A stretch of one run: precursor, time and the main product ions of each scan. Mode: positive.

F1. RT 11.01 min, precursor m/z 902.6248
intense (30-100%) at m/z 902.6241.
faint (0-10%) at m/z 795.5289	784.4917	762.5043	737.4954	719.4642	679.4614	563.3732	447.2971	389.2570	244.1633	215.1464	175.1348	164.0091	157.1100.

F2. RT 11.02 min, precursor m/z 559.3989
intense (30-100%) at m/z 559.3989.
faint (0-10%) at m/z 264.2681.

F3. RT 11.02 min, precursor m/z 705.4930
intense (30-100%) at m/z 705.4955.
moderate (10-30%) at m/z 205.0683.
faint (0-10%) at m/z 577.5171	576.5088	547.4708	239.2300	203.0489.

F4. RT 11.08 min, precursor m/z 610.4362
intense (30-100%) at m/z 610.4331.
faint (0-10%) at m/z 608.7274	608.6785	310.3102	141.1668.

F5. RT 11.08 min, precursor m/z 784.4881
intense (30-100%) at m/z 784.4865	184.0737.
moderate (10-30%) at m/z 642.5175	641.5126.
faint (0-10%) at m/z 705.9849	643.5127	599.5059	504.2432	440.2197	439.2237	361.2737	325.2089	306.2626	305.2458	185.9859	185.0757	167.9816.

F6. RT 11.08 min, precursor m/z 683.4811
intense (30-100%) at m/z 683.4793.
faint (0-10%) at m/z 386.3430	384.3328.

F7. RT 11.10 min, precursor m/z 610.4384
intense (30-100%) at m/z 610.4329.
faint (0-10%) at m/z 608.7276	324.2892.

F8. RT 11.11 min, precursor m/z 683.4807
intense (30-100%) at m/z 683.4813.
faint (0-10%) at m/z 667.6129	401.3495	387.3515	386.3403	384.3289.

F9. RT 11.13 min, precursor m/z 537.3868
intense (30-100%) at m/z 537.3870	203.0536.
moderate (10-30%) at m/z 535.3254	282.2805	205.0684.
faint (0-10%) at m/z 426.8003	381.8034	337.8060	336.8021.

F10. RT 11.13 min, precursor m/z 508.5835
intense (30-100%) at m/z 508.5816.
faint (0-10%) at m/z 508.4942	508.3307	507.3290.

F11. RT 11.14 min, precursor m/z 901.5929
intense (30-100%) at m/z 901.5969.
faint (0-10%) at m/z 899.6112	823.5462	784.4910	765.4968	707.4589	649.4170	591.3785	533.3348	475.2975	417.2434	229.1379.

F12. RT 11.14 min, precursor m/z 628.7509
intense (30-100%) at m/z 628.7598.
faint (0-10%) at m/z 563.3780	467.3110	447.2880	438.7866	438.2933	190.9044.

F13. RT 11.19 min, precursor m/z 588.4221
intense (30-100%) at m/z 588.4215.
faint (0-10%) at m/z 205.0651.

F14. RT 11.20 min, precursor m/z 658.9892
intense (30-100%) at m/z 136.0633.

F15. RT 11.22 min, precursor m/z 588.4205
intense (30-100%) at m/z 588.4218.
faint (0-10%) at m/z 474.3066	365.1119.

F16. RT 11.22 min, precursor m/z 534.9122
intense (30-100%) at m/z 532.4913	381.7960	365.1123	282.2833	203.0538.
moderate (10-30%) at m/z 489.8089	426.8058	336.8051	281.3004	204.0561.

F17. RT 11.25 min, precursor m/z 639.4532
intense (30-100%) at m/z 639.4545.
faint (0-10%) at m/z 205.0700	203.0538.

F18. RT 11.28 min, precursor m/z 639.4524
intense (30-100%) at m/z 639.4552.
moderate (10-30%) at m/z 578.5084.
faint (0-10%) at m/z 579.5126	141.1662.

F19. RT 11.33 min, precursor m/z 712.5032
intense (30-100%) at m/z 712.5057.
moderate (10-30%) at m/z 205.0707.
faint (0-10%) at m/z 573.4883	549.4120.

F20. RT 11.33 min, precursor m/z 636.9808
intense (30-100%) at m/z 633.4527	365.1049.

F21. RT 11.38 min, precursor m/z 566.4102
intense (30-100%) at m/z 566.4088.
faint (0-10%) at m/z 564.3839	563.3779	310.3089.

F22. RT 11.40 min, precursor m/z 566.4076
intense (30-100%) at m/z 566.4091.
faint (0-10%) at m/z 563.3749	282.2836.

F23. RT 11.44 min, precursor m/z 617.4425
intense (30-100%) at m/z 617.4438.
moderate (10-30%) at m/z 540.0083	477.9896.
faint (0-10%) at m/z 615.5819	558.0244	475.9935	455.9862	415.9751	413.9824	393.9748.

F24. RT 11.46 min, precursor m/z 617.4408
intense (30-100%) at m/z 617.4438.
moderate (10-30%) at m/z 540.0103.
faint (0-10%) at m/z 558.0161	477.9906	475.9854	455.9863	393.9771	203.0530.

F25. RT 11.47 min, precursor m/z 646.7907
intense (30-100%) at m/z 644.4396	643.7789	643.4286	632.0809	621.4075	583.3868	563.3683	554.3739	496.3379	452.2935	447.2972	445.2864	438.2828	409.2662	389.2487	380.7449	351.2249	331.2137	313.2027	215.1463	186.1237.

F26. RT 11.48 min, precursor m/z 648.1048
intense (30-100%) at m/z 648.1050.
faint (0-10%) at m/z 632.4216	632.0880	622.4214	621.4129	583.3846	563.3829	525.3547	505.3416	475.2905	467.8117	467.3128	447.2923	438.7902	438.2925	409.7640	409.2694	389.2530	380.2473	342.2253	337.1116	313.2056	175.1313.

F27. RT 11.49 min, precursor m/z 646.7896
intense (30-100%) at m/z 643.7683	643.4364	632.7628	632.4270	632.0881	621.4199	554.3708	533.3245	525.3472	510.3340	505.3296	496.3246	481.3171	467.3100	447.2970	438.2907	417.2456	409.7701	409.2650	389.2466	371.2465	351.2346	282.3156	186.1256.

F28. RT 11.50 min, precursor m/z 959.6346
intense (30-100%) at m/z 959.6381.
faint (0-10%) at m/z 957.6537	794.5674	765.4946	708.4548	707.4510	649.4107	591.3729	563.3834	200.1229	157.1216	117.0915	87.0453.

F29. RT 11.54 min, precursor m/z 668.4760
intense (30-100%) at m/z 668.4778.
faint (0-10%) at m/z 666.7756	648.4352	648.1087.

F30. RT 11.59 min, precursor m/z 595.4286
intense (30-100%) at m/z 595.4287.
faint (0-10%) at m/z 205.0650	203.0528.

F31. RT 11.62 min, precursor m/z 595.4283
intense (30-100%) at m/z 595.4293.
faint (0-10%) at m/z 205.0722	203.0531.

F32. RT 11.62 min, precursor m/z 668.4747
intense (30-100%) at m/z 668.4722	666.7736.
faint (0-10%) at m/z 475.3018.

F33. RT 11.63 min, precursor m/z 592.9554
intense (30-100%) at m/z 590.0541	158.9647	132.9857.

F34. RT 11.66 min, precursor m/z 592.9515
intense (30-100%) at m/z 85.1017.

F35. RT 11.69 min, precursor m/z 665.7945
intense (30-100%) at m/z 663.4515	663.1205	662.8049	652.4338	651.7747	651.4390	649.4131	591.3806	563.3705	533.3257	525.8507	510.3221	505.3282	481.3109	475.2886	467.8095	447.2969	438.7889	424.2715	409.2744	389.2450	380.2501	356.2150	351.2232	205.0732	158.9615	157.1238	117.0904.

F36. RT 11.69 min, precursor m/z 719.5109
intense (30-100%) at m/z 719.5106.
moderate (10-30%) at m/z 667.7855	148.9981.
faint (0-10%) at m/z 717.4717	668.4578	668.1224	667.4565	595.4684	575.5074.

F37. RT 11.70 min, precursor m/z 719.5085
intense (30-100%) at m/z 719.5123.
moderate (10-30%) at m/z 667.7892	667.4504	148.9978.
faint (0-10%) at m/z 666.7821	577.5067	575.5053	205.0728	203.0539.

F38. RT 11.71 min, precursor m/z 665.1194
intense (30-100%) at m/z 663.4525	663.1255	662.7786	651.7767	651.4267	621.4172	563.3715	510.3217	506.3372	505.3372	496.3318	481.3058	475.2863	467.3103	452.2838	447.2897	423.7704	417.2402	409.7629	409.2675	394.2458	389.2562	380.2451	175.1341	136.0624	117.0914.

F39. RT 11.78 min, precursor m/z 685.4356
intense (30-100%) at m/z 685.4366.
faint (0-10%) at m/z 683.4453.

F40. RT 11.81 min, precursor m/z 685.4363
intense (30-100%) at m/z 685.4365.

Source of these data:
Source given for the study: food metagenome
Instrument: maXis
Sample: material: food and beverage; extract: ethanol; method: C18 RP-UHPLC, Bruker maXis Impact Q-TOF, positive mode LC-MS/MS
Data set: Global Foodomics dataset 3500
Accession: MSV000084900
